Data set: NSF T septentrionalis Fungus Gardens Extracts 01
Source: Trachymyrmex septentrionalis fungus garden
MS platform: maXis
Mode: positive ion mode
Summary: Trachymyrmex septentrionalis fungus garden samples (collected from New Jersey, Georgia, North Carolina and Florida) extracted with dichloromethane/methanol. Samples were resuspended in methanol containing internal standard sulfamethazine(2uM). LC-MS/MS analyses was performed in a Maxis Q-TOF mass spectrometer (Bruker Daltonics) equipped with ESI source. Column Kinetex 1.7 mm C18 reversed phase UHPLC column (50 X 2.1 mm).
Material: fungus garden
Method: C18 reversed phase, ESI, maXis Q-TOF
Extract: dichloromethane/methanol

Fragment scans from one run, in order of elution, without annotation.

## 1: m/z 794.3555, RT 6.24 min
184.0693 14 | 240.1028 7 | 282.2761 8 | 286.1799 9 | 297.1841 11 | 297.2093 9 | 298.2018 12 | 310.2849 9 | 381.2564 15 | 412.2455 12 | 414.2925 8 | 430.2600 14 | 439.2618 9 | 463.2457 9 | 481.2906 10 | 494.6602 9 | 538.4261 8 | 542.3148 13 | 610.2025 8 | 647.2998 8 | 674.3090 20 | 676.3179 11 | 681.5406 9 | 691.3553 8 | 695.8521 9 | 734.3387 38 | 735.3344 20 | 794.3522 100.

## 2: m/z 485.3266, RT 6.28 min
175.1453 10 | 185.0984 11 | 189.1614 11 | 203.1853 15 | 215.0310 11 | 219.1754 12 | 227.1428 10 | 227.1791 15 | 232.1737 11 | 241.1215 11 | 248.1900 10 | 273.1670 13 | 274.9374 13 | 301.1684 10 | 304.2785 10 | 332.2592 10 | 349.2181 11 | 391.3080 19 | 439.3248 20 | 449.3131 13 | 451.3256 16 | 465.2990 25 | 466.2953 13 | 467.2963 10 | 469.2896 17 | 473.1994 14 | 483.3068 11 | 485.3226 100.

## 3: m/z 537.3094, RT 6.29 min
171.1183 4 | 175.0954 4 | 190.0625 6 | 233.1848 4 | 233.2108 5 | 246.1561 5 | 269.1042 4 | 274.0807 4 | 280.2715 4 | 283.1982 4 | 296.2554 6 | 307.9887 5 | 308.2604 9 | 309.1326 5 | 318.1847 5 | 319.1843 4 | 337.2125 4 | 351.2696 4 | 395.1388 4 | 412.0951 4 | 413.3137 6 | 441.2249 4 | 474.2102 5 | 480.3255 5 | 488.2683 4 | 523.3745 3 | 535.3149 5 | 537.3058 100.

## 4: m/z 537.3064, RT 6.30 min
194.0836 3 | 195.1111 3 | 215.1612 4 | 218.1185 3 | 221.2261 3 | 240.2365 3 | 255.1373 3 | 260.0859 3 | 281.2673 5 | 287.1245 3 | 308.2574 12 | 309.2590 4 | 337.2658 3 | 338.1354 3 | 364.1142 4 | 413.3053 6 | 444.1468 5 | 446.1526 4 | 464.2724 3 | 471.3119 4 | 473.2212 3 | 493.2976 5 | 503.2518 3 | 514.3188 3 | 521.2863 5 | 535.2855 3 | 535.3384 6 | 537.3047 100.

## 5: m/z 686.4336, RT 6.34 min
205.1253 12 | 231.1718 14 | 254.2107 15 | 256.1302 25 | 257.1453 11 | 272.2206 21 | 274.1404 16 | 282.2063 100 | 283.2140 12 | 284.2226 15 | 300.1185 15 | 300.2150 66 | 323.2391 14 | 369.2379 17 | 387.2231 22 | 403.2971 12 | 404.2580 13 | 420.2511 59 | 421.2436 14 | 438.2587 49 | 439.2539 12 | 456.2764 30 | 527.3452 15 | 545.3442 13 | 683.3116 14 | 683.3923 55 | 684.3931 18 | 684.4597 15.

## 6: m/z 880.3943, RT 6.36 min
192.0578 5 | 229.1150 5 | 290.1840 6 | 319.2253 5 | 320.2242 7 | 340.2015 5 | 351.2036 5 | 378.2242 5 | 383.2369 6 | 391.2413 7 | 486.3502 6 | 498.2970 5 | 513.3393 6 | 530.9576 5 | 551.2592 6 | 555.6953 5 | 571.3046 6 | 589.1714 5 | 598.8228 4 | 700.3400 5 | 761.3512 5 | 765.3397 6 | 785.3247 5 | 820.3694 39 | 820.4330 5 | 821.3812 12 | 822.3607 10 | 880.3905 100.

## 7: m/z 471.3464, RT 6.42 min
150.9842 18 | 175.1502 16 | 187.0742 16 | 187.1475 23 | 188.1565 21 | 199.1484 18 | 203.1469 16 | 207.1371 14 | 215.1008 13 | 235.1418 13 | 237.1516 13 | 243.1355 15 | 269.1943 15 | 287.1629 20 | 305.2273 19 | 360.1799 15 | 386.3091 15 | 393.1423 16 | 393.3512 16 | 415.2834 16 | 420.3220 15 | 435.3251 17 | 436.3712 14 | 453.2953 15 | 456.3526 17 | 469.2427 16 | 469.3300 36 | 471.3394 100.

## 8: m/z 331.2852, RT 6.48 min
182.0752 4 | 220.8938 4 | 233.0180 5 | 243.0758 4 | 257.0880 3 | 263.1965 2 | 268.0856 4 | 268.2601 3 | 271.0627 11 | 272.0620 2 | 273.0780 3 | 281.1389 2 | 283.0569 5 | 285.0714 3 | 286.0841 4 | 287.0831 2 | 296.0880 5 | 299.0518 9 | 300.0506 3 | 304.9251 2 | 312.9460 4 | 313.0641 5 | 314.0787 100 | 314.1699 3 | 315.0809 18 | 316.0760 5 | 316.8127 2 | 329.1013 17.

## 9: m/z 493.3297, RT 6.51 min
177.1235 9 | 184.0756 44 | 186.2391 9 | 187.1840 10 | 194.0088 14 | 199.1436 12 | 204.0941 14 | 220.1088 13 | 228.1842 16 | 229.1187 10 | 255.2057 13 | 274.9960 14 | 277.2491 11 | 279.2021 12 | 295.1826 10 | 299.1674 10 | 335.1340 9 | 335.1828 10 | 344.2349 10 | 354.1808 11 | 357.2777 11 | 391.1130 15 | 434.9957 16 | 443.1785 11 | 449.3525 9 | 475.3394 9 | 491.3020 15 | 493.3235 100.

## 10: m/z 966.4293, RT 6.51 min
200.1321 4 | 283.2400 4 | 291.1899 4 | 293.0837 5 | 338.2963 4 | 345.2421 8 | 365.2061 5 | 404.2666 5 | 405.2530 5 | 434.2420 5 | 465.3124 4 | 493.3304 11 | 505.2501 5 | 538.3020 4 | 567.3018 4 | 585.3223 7 | 591.4515 4 | 592.2294 4 | 599.2678 4 | 622.5723 5 | 639.2470 5 | 718.2148 6 | 729.2926 4 | 765.7932 5 | 906.4206 17 | 907.4254 4 | 908.4171 6 | 966.4344 100.

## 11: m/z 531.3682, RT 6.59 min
175.1446 18 | 184.0740 15 | 187.1478 24 | 197.1352 16 | 204.1830 15 | 205.1568 100 | 206.0361 15 | 206.1614 23 | 217.1626 15 | 223.0618 18 | 234.9938 19 | 240.0973 14 | 248.0233 18 | 321.2422 22 | 325.1889 14 | 363.0177 18 | 363.1510 19 | 366.2851 16 | 377.3055 17 | 384.1725 17 | 400.2372 14 | 412.9831 15 | 421.1071 14 | 435.3293 24 | 470.2841 17 | 493.3018 33 | 513.3200 15 | 529.3607 22.

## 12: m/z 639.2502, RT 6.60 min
236.1958 43 | 265.1607 47 | 277.1183 48 | 297.2081 43 | 301.2219 46 | 307.0651 37 | 325.2156 43 | 335.1848 35 | 341.2061 35 | 364.1682 39 | 404.4781 40 | 407.2548 48 | 421.1017 41 | 426.3511 44 | 435.3173 41 | 497.3266 38 | 511.9506 40 | 525.3245 45 | 535.2276 43 | 545.3383 61 | 554.2535 35 | 561.2172 100 | 579.2281 48 | 581.2344 55 | 591.4352 40 | 607.2716 38 | 622.2554 35 | 637.3282 47.

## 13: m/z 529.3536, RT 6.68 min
177.0942 9 | 187.1507 12 | 189.1620 13 | 197.1295 15 | 198.1307 10 | 214.0717 8 | 221.1570 9 | 259.1726 15 | 270.1935 8 | 289.1913 12 | 311.2885 10 | 381.1584 10 | 405.3106 10 | 405.3504 9 | 423.2945 9 | 423.3277 29 | 439.3217 35 | 440.3120 10 | 451.3156 18 | 452.3295 15 | 469.3295 100 | 470.3308 48 | 471.3501 24 | 472.3454 11 | 499.3077 8 | 523.2240 8 | 526.3840 22 | 527.3910 29.

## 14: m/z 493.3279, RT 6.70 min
188.0887 10 | 189.0862 9 | 191.1442 7 | 203.1074 10 | 209.1156 6 | 215.1780 9 | 216.1815 9 | 229.2227 7 | 255.1353 8 | 255.1718 7 | 289.1504 7 | 291.2648 8 | 299.2766 8 | 317.2267 9 | 318.2232 9 | 339.2856 8 | 351.3576 9 | 357.2808 18 | 358.6556 8 | 411.2127 9 | 431.3210 6 | 447.2841 7 | 450.4942 6 | 455.3203 12 | 489.2823 8 | 490.2985 8 | 491.3492 8 | 493.3239 100.

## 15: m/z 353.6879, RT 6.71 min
184.1068 66 | 195.1004 63 | 211.0366 62 | 215.0637 52 | 232.1092 55 | 254.0782 50 | 264.2126 73 | 267.3281 50 | 268.1455 72 | 271.1421 72 | 287.1301 52 | 293.2154 49 | 297.1462 97 | 302.1814 50 | 309.1221 51 | 319.1764 76 | 321.2063 57 | 323.6836 61 | 324.1179 48 | 327.1630 62 | 331.1895 74 | 336.0994 58 | 337.1826 100 | 337.2114 66 | 344.6839 83 | 353.6860 56.

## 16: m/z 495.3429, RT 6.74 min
175.1489 19 | 184.0721 13 | 201.1669 12 | 217.1235 15 | 228.9762 11 | 236.1492 23 | 276.1230 12 | 279.2267 11 | 287.9631 9 | 304.1529 9 | 308.1281 12 | 311.1237 14 | 317.2050 13 | 338.6761 11 | 353.6895 16 | 376.1875 10 | 400.3335 11 | 401.3109 9 | 423.3646 10 | 432.2924 13 | 434.4724 11 | 451.3566 70 | 452.3573 22 | 453.3013 10 | 474.2212 10 | 480.3642 10 | 493.3181 23 | 495.3489 100.

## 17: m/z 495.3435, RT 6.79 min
180.0842 13 | 183.1273 19 | 192.9579 10 | 225.1126 13 | 238.1882 10 | 258.1499 12 | 261.1017 14 | 263.0724 9 | 274.1530 10 | 275.1221 13 | 293.1997 10 | 309.2143 12 | 314.0217 10 | 322.1704 9 | 335.2112 10 | 351.1155 10 | 357.2151 9 | 364.1260 11 | 391.1962 12 | 425.1431 11 | 435.2997 10 | 445.2142 9 | 448.2347 10 | 468.8141 10 | 493.2494 15 | 493.3171 29 | 493.3958 9 | 495.3394 100.

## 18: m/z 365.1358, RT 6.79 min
215.0949 7 | 229.0721 10 | 243.0938 9 | 244.7949 5 | 251.1286 8 | 259.1659 6 | 260.9068 9 | 270.0753 6 | 279.2124 11 | 285.0798 8 | 286.0719 10 | 294.0998 9 | 301.1711 6 | 301.2163 6 | 328.3990 7 | 331.2657 8 | 333.2515 10 | 339.1906 10 | 349.1626 8 | 365.1351 100.

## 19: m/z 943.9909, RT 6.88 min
207.1370 17 | 211.1017 23 | 245.1365 17 | 301.0390 16 | 309.2054 20 | 328.1088 17 | 328.2695 17 | 370.1050 19 | 381.3109 17 | 399.0921 23 | 421.2294 21 | 459.3387 17 | 463.2534 19 | 472.2824 16 | 498.7245 16 | 541.2916 16 | 610.7670 17 | 618.6674 25 | 625.1753 16 | 643.3901 21 | 707.3438 16 | 728.5229 24 | 757.9333 17 | 763.0660 20 | 799.0815 16 | 849.4372 15 | 896.4037 16 | 943.9867 100.

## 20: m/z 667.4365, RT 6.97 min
179.0817 6 | 193.1284 5 | 195.0786 6 | 205.1215 5 | 227.0429 5 | 262.2193 5 | 327.2306 5 | 333.2003 6 | 340.2205 5 | 355.9861 6 | 391.7536 7 | 399.1895 6 | 420.2360 6 | 427.3391 6 | 433.1665 5 | 440.2756 5 | 450.2957 6 | 508.3703 5 | 516.3045 6 | 530.0900 5 | 567.1531 5 | 589.3502 5 | 595.2265 12 | 609.2686 9 | 621.2244 6 | 665.3997 10 | 665.4709 12 | 667.4371 100.

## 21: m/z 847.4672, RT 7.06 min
185.0750 3 | 227.1289 4 | 313.2772 6 | 319.1278 4 | 319.1980 4 | 327.1222 3 | 351.1369 4 | 354.6997 4 | 380.2412 3 | 402.7224 4 | 425.2238 3 | 469.3471 4 | 484.3735 4 | 515.2985 3 | 575.5026 3 | 591.4096 4 | 606.4293 4 | 676.0050 5 | 685.4135 5 | 763.0607 3 | 795.3294 3 | 798.3493 4 | 808.0054 49 | 808.9971 4 | 809.1408 4 | 826.2480 3 | 845.5076 11 | 847.4630 100.

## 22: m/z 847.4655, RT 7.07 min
184.0713 14 | 213.0907 7 | 310.2397 7 | 315.2645 6 | 323.2209 6 | 368.1042 6 | 384.2944 5 | 428.3689 7 | 462.3097 7 | 466.2973 6 | 469.3358 8 | 592.2152 8 | 638.9854 8 | 657.5732 9 | 659.3569 7 | 676.0137 8 | 692.4125 6 | 699.4694 6 | 706.3212 6 | 708.3640 8 | 713.3080 7 | 773.5362 7 | 784.7318 7 | 808.0042 60 | 809.0103 7 | 831.4549 6 | 845.5085 19 | 847.4727 100.

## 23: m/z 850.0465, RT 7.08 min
176.1531 7 | 184.0709 9 | 213.1619 8 | 239.2356 6 | 293.1525 7 | 317.2582 6 | 355.1629 7 | 363.2204 6 | 407.1328 7 | 417.0490 7 | 479.3545 7 | 487.3211 6 | 514.4009 6 | 527.2336 6 | 582.2782 7 | 589.5305 6 | 591.2171 11 | 591.3705 6 | 685.4164 7 | 709.2604 6 | 735.3728 6 | 791.3370 7 | 808.0084 100 | 808.0953 8 | 809.0038 16 | 847.4672 71 | 847.5641 10 | 848.4731 28.

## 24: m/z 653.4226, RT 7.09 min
181.1618 12 | 246.0560 11 | 250.1896 10 | 295.1500 10 | 302.1931 11 | 308.2027 15 | 340.1939 11 | 369.1922 19 | 370.1773 11 | 370.2388 13 | 377.2148 10 | 392.0552 10 | 400.2518 12 | 405.2777 10 | 447.2626 12 | 449.3276 10 | 517.1846 11 | 533.3102 14 | 543.1979 11 | 553.2416 14 | 577.2441 14 | 583.6478 12 | 593.2551 12 | 597.3032 14 | 650.4970 12 | 651.3474 13 | 651.4278 29 | 653.4234 100.

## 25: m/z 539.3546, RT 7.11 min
241.2299 14 | 256.2649 12 | 258.1130 19 | 261.1359 11 | 277.1548 11 | 279.2399 16 | 302.2442 17 | 303.1356 21 | 324.1770 21 | 332.1459 12 | 335.2529 13 | 345.2813 12 | 355.0784 20 | 367.2457 14 | 369.1683 11 | 417.3003 14 | 419.3134 15 | 429.1159 14 | 442.2695 11 | 453.2270 13 | 459.3519 12 | 481.3688 26 | 487.2737 13 | 493.2558 14 | 499.1696 13 | 537.3053 17 | 537.3824 18 | 539.3583 100.

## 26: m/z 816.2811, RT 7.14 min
187.0379 3 | 215.0291 3 | 271.1382 3 | 291.0656 11 | 292.0657 5 | 309.0757 100 | 310.0780 24 | 311.0868 3 | 316.1423 4 | 321.0847 5 | 337.1999 4 | 356.1899 3 | 378.1956 3 | 399.1212 33 | 400.1251 6 | 426.3478 3 | 448.1537 2 | 501.7309 3 | 508.9087 3 | 536.5502 3 | 545.1555 3 | 572.3507 3 | 573.4893 3 | 700.3237 3 | 704.3961 3 | 769.3439 3 | 769.3738 3 | 813.5057 3.

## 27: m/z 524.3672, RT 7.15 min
180.1002 8 | 184.0735 100 | 184.1130 7 | 185.0789 12 | 185.1319 6 | 210.1439 9 | 231.1771 6 | 255.0501 5 | 258.1188 14 | 294.1756 5 | 299.0465 6 | 339.1586 5 | 341.3033 26 | 342.3092 6 | 361.2701 5 | 372.2680 6 | 387.1696 6 | 391.2953 5 | 405.2146 5 | 407.1856 5 | 413.1887 6 | 413.9233 5 | 416.2902 6 | 451.3116 5 | 461.2522 5 | 467.3068 8 | 475.2433 5 | 508.3585 5.

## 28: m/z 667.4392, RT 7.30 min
185.0729 3 | 201.0161 4 | 209.1672 3 | 251.1058 3 | 257.1926 5 | 277.2356 3 | 280.2459 3 | 291.1545 3 | 293.1398 3 | 314.2767 4 | 363.2544 3 | 366.2357 3 | 386.3463 3 | 411.2097 3 | 421.2711 4 | 494.2285 3 | 508.2708 3 | 513.2191 3 | 526.2043 4 | 548.1136 4 | 566.4046 3 | 579.1260 3 | 583.1821 4 | 586.2184 3 | 605.3185 3 | 609.2645 3 | 665.4259 20 | 667.4429 100.

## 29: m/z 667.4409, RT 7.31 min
235.2029 7 | 277.1914 5 | 309.1619 7 | 313.2276 5 | 316.6966 6 | 332.2649 6 | 342.2179 6 | 363.2903 13 | 389.2665 5 | 399.1115 6 | 407.1622 7 | 408.2557 7 | 411.2138 6 | 510.2875 5 | 521.2659 5 | 524.2502 6 | 541.0809 6 | 575.1399 6 | 585.2300 6 | 593.1500 7 | 605.3321 5 | 608.2785 7 | 635.4017 6 | 649.2603 7 | 650.2621 7 | 664.4005 10 | 665.4183 36 | 667.4366 100.

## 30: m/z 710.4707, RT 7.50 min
199.1920 12 | 216.0857 20 | 245.1843 38 | 246.1923 18 | 248.0206 12 | 264.2314 17 | 270.1434 27 | 282.2433 26 | 287.1682 14 | 288.1585 29 | 292.2276 100 | 310.2354 47 | 351.2671 21 | 361.2599 27 | 379.2507 34 | 379.2908 13 | 418.2669 17 | 420.2857 15 | 430.2648 29 | 431.2823 14 | 448.2805 67 | 457.1897 18 | 466.2928 59 | 467.2899 20 | 483.3123 16 | 551.3716 29 | 707.5008 12 | 710.4739 20.

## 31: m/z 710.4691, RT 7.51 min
217.1215 19 | 227.1275 15 | 240.0999 22 | 245.1851 41 | 264.2366 17 | 270.1499 22 | 288.1539 27 | 292.2279 100 | 310.2377 22 | 329.2422 16 | 344.1872 18 | 355.1817 15 | 361.2459 33 | 379.2588 61 | 386.1919 16 | 397.2497 15 | 430.2675 30 | 431.2734 18 | 436.2917 19 | 448.2838 75 | 449.2890 23 | 450.3045 17 | 466.2936 40 | 551.3900 18 | 561.3540 27 | 567.5504 17 | 708.4752 16 | 710.4659 21.

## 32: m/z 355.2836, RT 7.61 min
173.1397 7 | 189.1611 11 | 245.2327 7 | 251.1440 13 | 256.1991 10 | 295.0724 7 | 309.1969 4 | 317.3296 19 | 328.3496 8 | 337.2076 5 | 337.2747 11 | 355.2799 100.

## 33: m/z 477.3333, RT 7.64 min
188.1449 14 | 193.1906 8 | 213.1613 11 | 217.1846 10 | 223.1488 10 | 229.0826 10 | 231.2089 7 | 237.1654 10 | 239.1804 11 | 244.1119 11 | 273.2603 17 | 279.0869 13 | 281.1848 9 | 282.1834 9 | 284.1992 12 | 303.1983 10 | 314.0570 20 | 345.2007 8 | 367.3438 21 | 369.3337 11 | 381.3586 12 | 398.3432 8 | 411.3497 9 | 457.3330 14 | 459.3055 9 | 460.3175 11 | 475.3555 7 | 477.3294 100.

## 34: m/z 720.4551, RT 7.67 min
184.0757 10 | 185.1300 3 | 187.1500 3 | 189.1685 3 | 198.0911 2 | 263.0702 2 | 283.2487 2 | 294.2480 2 | 343.2643 2 | 363.2868 3 | 374.1612 2 | 431.3029 2 | 461.2251 2 | 480.8503 2 | 489.3669 2 | 490.2796 2 | 549.4963 3 | 563.3393 3 | 563.3808 2 | 607.3591 9 | 608.3616 4 | 658.3630 3 | 660.3743 2 | 660.3989 3 | 702.4446 4 | 717.4112 2 | 718.4395 4 | 720.4529 100.

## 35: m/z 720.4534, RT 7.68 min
184.0779 15 | 211.0932 4 | 222.1015 4 | 249.0645 3 | 267.1966 6 | 273.1500 3 | 286.1819 4 | 316.2568 3 | 335.1992 4 | 335.2613 4 | 346.1979 5 | 351.2478 4 | 363.2560 3 | 363.2879 8 | 365.1364 6 | 375.7163 3 | 406.2164 4 | 407.2261 4 | 533.3194 4 | 539.2876 4 | 578.5119 3 | 607.3671 17 | 659.4218 3 | 660.3716 8 | 661.3885 5 | 702.4475 4 | 717.4525 5 | 720.4518 100.

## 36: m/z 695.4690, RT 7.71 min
184.0746 6 | 188.0676 2 | 203.0724 2 | 203.1250 3 | 223.0879 2 | 281.1384 3 | 294.2393 5 | 294.2638 2 | 305.2188 2 | 312.2610 2 | 346.1955 3 | 353.2760 2 | 355.2771 2 | 363.2647 4 | 381.2785 2 | 409.2769 2 | 411.3607 2 | 432.2935 3 | 450.2982 8 | 483.1870 2 | 486.3158 2 | 513.4551 2 | 637.2884 2 | 664.4790 2 | 693.3749 6 | 693.4457 11 | 693.5075 2 | 695.4701 100.

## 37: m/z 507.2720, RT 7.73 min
176.0469 4 | 188.9196 4 | 206.0854 6 | 206.1606 5 | 211.0916 4 | 219.0111 3 | 221.1095 4 | 234.1497 4 | 245.0799 4 | 266.1154 5 | 273.1089 5 | 277.2238 7 | 287.1243 4 | 295.2331 5 | 316.2354 3 | 335.1924 4 | 371.2083 4 | 377.2357 4 | 391.0550 5 | 405.2843 3 | 407.2120 4 | 411.3186 3 | 426.1991 3 | 478.3754 4 | 479.2702 4 | 488.0199 3 | 505.3291 5 | 507.2708 100.

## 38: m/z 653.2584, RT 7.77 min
210.1219 9 | 299.1088 10 | 379.2537 9 | 417.7142 8 | 433.1533 8 | 483.3629 13 | 508.2412 9 | 517.2253 13 | 539.2558 9 | 561.2078 25 | 562.2323 11 | 565.2394 14 | 566.2491 100 | 567.2469 27 | 568.2508 15 | 577.2192 9 | 579.2518 12 | 593.2349 16 | 594.2458 27 | 611.3348 8 | 621.2384 10 | 625.2623 16 | 636.2787 9 | 637.2599 10 | 639.2225 9 | 651.4526 20 | 651.4803 18 | 653.2659 41.

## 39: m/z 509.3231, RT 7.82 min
189.0850 6 | 201.1341 6 | 206.1074 7 | 215.1060 6 | 218.1240 7 | 219.1287 7 | 220.1139 7 | 221.1068 10 | 245.2234 6 | 256.2564 15 | 261.0045 6 | 273.1537 10 | 309.2743 6 | 332.2707 5 | 395.2083 6 | 425.3392 5 | 436.2862 5 | 437.3461 6 | 447.2957 6 | 463.0019 6 | 472.3107 6 | 473.3185 6 | 475.2745 5 | 475.3587 7 | 478.2143 7 | 479.3142 5 | 483.2952 6 | 509.3192 100.

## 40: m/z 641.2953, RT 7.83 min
291.1581 7 | 449.2417 6 | 479.1995 7 | 493.1817 9 | 494.1766 7 | 535.2305 10 | 547.2287 7 | 552.2358 31 | 553.2394 14 | 554.2523 6 | 563.2279 14 | 567.2296 12 | 567.2708 12 | 568.2432 10 | 579.2167 6 | 580.3456 7 | 581.2873 19 | 582.2451 10 | 582.2942 10 | 607.2559 10 | 608.2633 7 | 609.2653 18 | 623.2660 9 | 624.2452 9 | 638.4359 13 | 639.2449 14 | 639.4561 8 | 641.2943 100.

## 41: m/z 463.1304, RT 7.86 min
172.1245 23 | 179.1386 17 | 204.1863 11 | 207.0308 25 | 223.0593 23 | 225.0391 64 | 241.1539 15 | 258.2332 15 | 265.0232 13 | 265.2005 22 | 277.2544 19 | 282.0531 37 | 283.0308 18 | 297.0823 14 | 299.0607 100 | 299.1943 14 | 300.0598 23 | 304.2719 16 | 367.2268 12 | 377.2973 19 | 380.3080 14 | 385.2359 11 | 386.3343 13 | 394.2646 16 | 401.3102 12 | 425.3031 16 | 461.1924 14 | 461.2734 24.

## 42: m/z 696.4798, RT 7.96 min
184.0742 100 | 218.0790 6 | 239.0146 6 | 245.1319 6 | 258.1507 6 | 283.2127 8 | 287.1999 6 | 289.2578 6 | 301.2950 9 | 313.0820 8 | 341.1082 6 | 363.6824 7 | 402.1848 7 | 411.3502 6 | 442.8466 8 | 460.0688 6 | 499.3265 8 | 501.3570 8 | 512.3384 6 | 538.4484 7 | 552.5101 7 | 552.5341 7 | 663.4571 6 | 664.4722 8 | 665.4453 21 | 667.2418 6 | 693.3774 12 | 694.5545 9.

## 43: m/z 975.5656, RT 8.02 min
237.0585 2 | 296.2175 2 | 319.1578 3 | 334.2453 2 | 337.2828 2 | 339.2185 2 | 371.1371 2 | 382.2314 2 | 411.3620 2 | 441.3055 2 | 499.3126 3 | 511.3842 2 | 535.0358 2 | 543.3627 2 | 575.5038 2 | 603.2508 2 | 611.4644 3 | 611.5237 2 | 646.2251 2 | 681.3510 4 | 682.3536 2 | 690.1337 2 | 724.2778 2 | 923.6929 2 | 962.0157 2 | 973.5462 3 | 973.6372 5 | 975.5613 100.

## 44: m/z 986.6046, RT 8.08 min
258.0675 16 | 285.0638 17 | 309.2010 21 | 325.2720 20 | 327.2354 23 | 333.2383 19 | 335.2567 100 | 336.2614 23 | 341.1505 19 | 432.3158 17 | 435.3110 21 | 455.2623 17 | 493.2697 18 | 497.2785 17 | 501.3581 25 | 531.5026 18 | 539.3796 18 | 569.4435 23 | 593.4610 25 | 611.4805 18 | 612.4647 31 | 633.4057 17 | 802.7496 25 | 823.4503 28 | 865.4622 34 | 945.5323 30 | 973.5503 17 | 982.6790 27.

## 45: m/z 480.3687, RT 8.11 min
187.1492 16 | 199.1020 17 | 213.1697 20 | 215.1475 13 | 223.0613 16 | 224.0591 14 | 226.0416 17 | 226.2160 18 | 236.9701 17 | 245.1475 12 | 248.1014 12 | 255.2172 16 | 279.1212 14 | 291.1883 12 | 317.1869 14 | 331.2234 14 | 351.1891 11 | 362.1745 16 | 373.1691 13 | 382.3515 13 | 393.3554 16 | 399.3149 11 | 448.3892 14 | 449.4107 13 | 477.3322 100 | 477.3996 13 | 478.2486 88 | 478.3381 77.

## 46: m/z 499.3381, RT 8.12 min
176.0658 8 | 186.1387 6 | 193.0441 10 | 211.0960 7 | 217.1608 7 | 221.0458 9 | 241.2042 9 | 242.2013 11 | 252.9698 8 | 261.0947 7 | 265.2509 8 | 303.1970 7 | 307.1597 7 | 337.2057 13 | 338.2090 11 | 339.3003 6 | 357.3079 8 | 385.3105 9 | 386.3178 8 | 389.3556 7 | 399.3269 23 | 400.3248 13 | 440.2787 11 | 441.2820 7 | 468.3142 9 | 480.3223 6 | 497.2871 13 | 499.3372 100.

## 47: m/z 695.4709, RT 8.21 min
176.1483 3 | 184.0682 3 | 255.1236 2 | 292.0974 3 | 303.2473 2 | 308.0947 3 | 338.1096 3 | 339.2810 2 | 379.3376 3 | 423.3578 2 | 437.3412 2 | 455.2111 2 | 535.3912 2 | 596.5034 2 | 597.4788 3 | 598.4035 2 | 609.4445 2 | 610.3032 2 | 623.3936 2 | 636.3854 2 | 661.4147 3 | 665.4599 8 | 666.4629 5 | 676.4792 2 | 678.5107 3 | 692.4813 4 | 693.4634 10 | 695.4681 100.

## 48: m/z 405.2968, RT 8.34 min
175.1123 3 | 177.1635 4 | 183.1169 3 | 187.1443 4 | 188.1542 4 | 191.0424 4 | 191.1792 3 | 203.1818 3 | 206.2032 3 | 217.0937 3 | 217.1737 3 | 218.2073 4 | 226.1656 4 | 228.1815 3 | 229.0104 4 | 229.1972 5 | 255.2064 3 | 257.2215 3 | 269.2249 3 | 271.2486 3 | 284.2393 4 | 301.2913 3 | 311.3162 3 | 323.1883 3 | 345.2736 100 | 346.2844 13 | 365.3134 3 | 405.2976 50.

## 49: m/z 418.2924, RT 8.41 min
171.1104 12 | 217.1634 12 | 217.1924 13 | 228.2033 14 | 229.1953 21 | 239.1890 17 | 244.1771 14 | 244.2182 15 | 287.1548 14 | 305.1587 8 | 307.1692 11 | 307.2658 10 | 329.2448 10 | 333.1526 16 | 333.3154 8 | 341.2903 20 | 344.0124 13 | 353.1814 14 | 354.2849 14 | 381.3126 35 | 382.3284 13 | 400.1906 8 | 416.2776 8 | 418.2904 100.

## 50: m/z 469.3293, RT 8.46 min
191.1727 5 | 201.0859 3 | 220.1029 4 | 241.1596 3 | 259.1671 4 | 260.2062 5 | 282.2047 4 | 310.2534 4 | 324.2311 3 | 357.2133 3 | 365.2435 5 | 370.3655 3 | 378.9796 4 | 379.2978 3 | 383.2573 3 | 406.3016 5 | 409.9419 3 | 425.3031 4 | 426.3123 4 | 428.2295 3 | 437.3141 4 | 449.3058 6 | 451.3373 4 | 455.3608 4 | 466.2954 4 | 466.3233 3 | 467.3220 7 | 469.3262 100.

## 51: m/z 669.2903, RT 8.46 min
337.2078 16 | 490.1955 30 | 493.2224 18 | 537.2729 11 | 547.2268 15 | 564.2728 18 | 566.2910 12 | 567.2952 21 | 580.2654 22 | 581.2661 26 | 582.2840 100 | 583.2881 30 | 595.2834 15 | 596.2914 14 | 605.2557 21 | 606.2454 20 | 607.2529 15 | 610.2892 11 | 613.2620 12 | 635.2457 17 | 637.2497 15 | 637.2766 17 | 665.5157 20 | 666.4965 61 | 667.3069 10 | 667.4603 25 | 667.5015 28 | 669.2939 29.
